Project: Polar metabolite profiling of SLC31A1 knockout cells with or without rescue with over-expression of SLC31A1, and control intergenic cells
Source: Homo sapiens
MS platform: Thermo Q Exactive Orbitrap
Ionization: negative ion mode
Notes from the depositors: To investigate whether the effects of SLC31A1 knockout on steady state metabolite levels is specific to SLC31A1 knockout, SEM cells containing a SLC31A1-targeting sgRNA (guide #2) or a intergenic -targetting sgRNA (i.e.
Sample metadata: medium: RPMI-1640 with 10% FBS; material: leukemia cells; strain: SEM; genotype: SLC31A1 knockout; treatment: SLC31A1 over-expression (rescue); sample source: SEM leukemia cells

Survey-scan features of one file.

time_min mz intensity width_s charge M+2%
0.33 243.100 4.5e5 3 - -
0.33 134.073 4.5e5 6 - -
0.33 203.094 4.5e5 6 - -
0.33 174.079 4.4e5 6 - -
0.33 166.062 4.4e5 6 - -
0.33 104.026 4.3e5 4 - -
0.33 133.041 4.3e5 9 - -
0.33 223.074 4.3e5 3 - -
0.33 108.057 4.3e5 6 - -
0.33 178.062 4.2e5 6 - -
0.33 241.085 4.2e5 3 - -
0.33 200.058 4.1e5 6 - -
0.33 169.052 4.0e5 6 - -
0.33 135.057 4.0e5 6 - -
0.33 146.036 3.9e5 7 - -
0.33 226.074 3.9e5 3 - -
0.33 188.058 3.9e5 6 - -
0.33 230.105 3.9e5 3 - -
0.33 251.105 3.7e5 3 - -
0.33 239.105 3.7e5 3 - -
0.33 242.105 3.6e5 3 - -
0.33 125.036 3.5e5 6 - -
0.33 199.063 3.5e5 7 - -
0.33 205.073 3.5e5 6 - -
0.33 152.047 3.4e5 6 - -
0.33 176.083 3.3e5 4 - -
0.33 182.047 3.3e5 6 - -
0.33 162.079 3.3e5 6 - -
0.33 224.094 3.2e5 3 - -
0.33 173.958 3.1e5 6 - -
0.33 229.085 3.1e5 3 - -
0.33 240.090 3.1e5 3 - -
0.42 232.925 6.7e5 3 - -
0.42 292.892 3.9e5 3 - -
0.42 255.100 3.5e5 3 - -
0.42 228.090 3.1e5 3 - -
0.50 132.057 2.6e6 6 - -
0.50 171.068 1.4e6 6 - -
0.50 145.052 1.3e6 6 - -
0.50 121.052 1.3e6 6 - -
0.50 130.041 9.5e5 6 - -
0.50 157.052 9.0e5 6 - -
0.50 173.083 4.6e5 6 - -
0.50 200.094 4.5e5 6 - -
0.50 210.079 4.5e5 6 - -
0.50 216.089 4.2e5 6 - -
0.50 183.068 3.7e5 6 - -
0.50 184.063 3.2e5 6 - -
0.53 232.925 1.1e6 3 - -
0.53 292.892 3.5e5 4 - -
0.54 255.100 4.1e5 4 - -
0.54 225.090 3.9e5 6 - -
0.54 228.089 3.5e5 6 - -
0.54 237.090 3.5e5 4 - -
0.75 171.068 9.3e5 6 - -
0.75 175.063 5.5e5 6 - -
1.00 232.925 5.1e5 3 - -
1.13 121.052 3.8e6 7 - -
1.13 171.068 3.5e6 7 - -
1.13 163.063 3.0e6 7 - -
1.13 148.052 2.8e6 7 - -
1.13 109.041 2.6e6 7 - -
1.13 157.052 2.3e6 7 - -
1.13 131.036 2.3e6 7 - -
1.13 133.052 2.1e6 7 - -
1.13 159.068 2.1e6 7 - -
1.13 122.036 2.0e6 7 - -
1.13 136.052 1.9e6 7 - -
1.13 134.036 1.9e6 7 - -
1.13 175.063 1.9e6 7 - -
1.13 232.925 1.7e6 3 - -
1.13 118.041 1.7e6 7 - -
1.13 130.041 1.6e6 7 - -
1.13 147.068 1.4e6 7 - -
1.13 198.079 1.4e6 7 - -
1.13 186.079 1.3e6 7 - -
1.13 189.078 1.3e6 7 - -
1.13 120.057 1.2e6 7 - -
1.13 177.078 1.2e6 7 - -
1.13 202.074 1.2e6 7 - -
1.13 162.067 1.2e6 7 - -
1.13 150.067 1.1e6 7 - -
1.13 108.020 1.1e6 7 - -
1.13 173.083 1.1e6 7 - -
1.13 187.063 1.1e6 7 - -
1.13 210.079 1.0e6 7 - -
1.13 83.025 9.6e5 102 - -
1.13 214.074 9.6e5 7 - -
1.13 216.089 9.5e5 7 - -
1.13 172.063 9.3e5 7 - -
1.13 161.047 9.2e5 7 - -
1.13 144.057 9.2e5 7 - -
1.13 200.094 8.7e5 7 - -
1.13 160.052 8.4e5 7 - -
1.13 225.090 8.4e5 3 - -
1.13 201.078 8.3e5 7 - -
1.13 149.047 8.0e5 7 - -
1.13 124.052 7.9e5 7 - -
1.13 123.057 7.8e5 19 - -
1.13 184.063 7.7e5 7 - -
